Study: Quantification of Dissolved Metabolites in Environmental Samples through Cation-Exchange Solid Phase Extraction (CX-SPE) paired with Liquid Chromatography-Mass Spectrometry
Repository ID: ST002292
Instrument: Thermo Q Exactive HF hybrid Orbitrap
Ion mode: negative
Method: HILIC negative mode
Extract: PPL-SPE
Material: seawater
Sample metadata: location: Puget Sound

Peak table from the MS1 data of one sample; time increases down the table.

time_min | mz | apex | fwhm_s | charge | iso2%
13.56 | 197.083 | 4.1e4 | 55 | - | -
13.58 | 188.939 | 2.7e5 | 112 | - | -
13.58 | 141.000 | 1.6e5 | 50 | - | -
13.58 | 110.939 | 5.3e4 | 36 | - | -
13.58 | 440.861 | 4.0e4 | 55 | - | -
13.60 | 61.017 | 1.5e5 | 13 | - | -
13.60 | 61.115 | 1.5e5 | 10 | - | -
13.60 | 114.935 | 1.1e5 | 37 | - | -
13.60 | 268.925 | 9.0e4 | 61 | - | -
13.61 | 136.942 | 8.5e4 | 33 | - | -
13.63 | 212.133 | 7.4e4 | 44 | - | -
13.65 | 310.878 | 6.7e4 | 40 | - | -
13.65 | 234.921 | 4.1e4 | 36 | - | -
13.66 | 211.912 | 7.4e4 | 9 | - | -
13.68 | 122.035 | 3.3e5 | 25 | - | -
13.68 | 76.987 | 8.5e4 | 21 | - | -
13.68 | 162.030 | 5.2e4 | 27 | - | -
13.68 | 182.047 | 5.0e4 | 32 | - | -
13.68 | 212.235 | 4.8e4 | 17 | - | -
13.68 | 246.898 | 4.3e4 | 33 | - | -
13.69 | 154.061 | 4.9e4 | 35 | - | -
13.71 | 217.072 | 4.1e4 | 48 | - | -
13.73 | 137.054 | 4.2e4 | 22 | - | -
13.73 | 112.014 | 4.1e4 | 51 | - | -
13.74 | 281.052 | 8.0e4 | 13 | - | -
13.76 | 61.115 | 1.1e5 | 8 | - | -
13.76 | 227.075 | 4.0e4 | 11 | - | -
13.78 | 144.974 | 1.1e5 | 112 | - | -
13.78 | 350.870 | 6.4e4 | 28 | - | -
13.79 | 334.896 | 1.5e5 | 105 | - | -
13.81 | 139.006 | 1.0e5 | 22 | - | -
13.81 | 61.036 | 5.4e4 | 22 | - | -
13.81 | 292.892 | 4.0e4 | 9 | - | -
13.82 | 118.941 | 1.1e5 | 26 | - | -
13.86 | 146.965 | 1.1e5 | 22 | - | -
13.86 | 61.003 | 7.0e4 | 14 | - | -
13.87 | 61.115 | 1.2e5 | 13 | - | -
13.87 | 147.055 | 4.8e4 | 43 | - | -
13.89 | 74.993 | 1.5e5 | 76 | - | -
13.91 | 122.035 | 3.1e5 | 9 | - | -
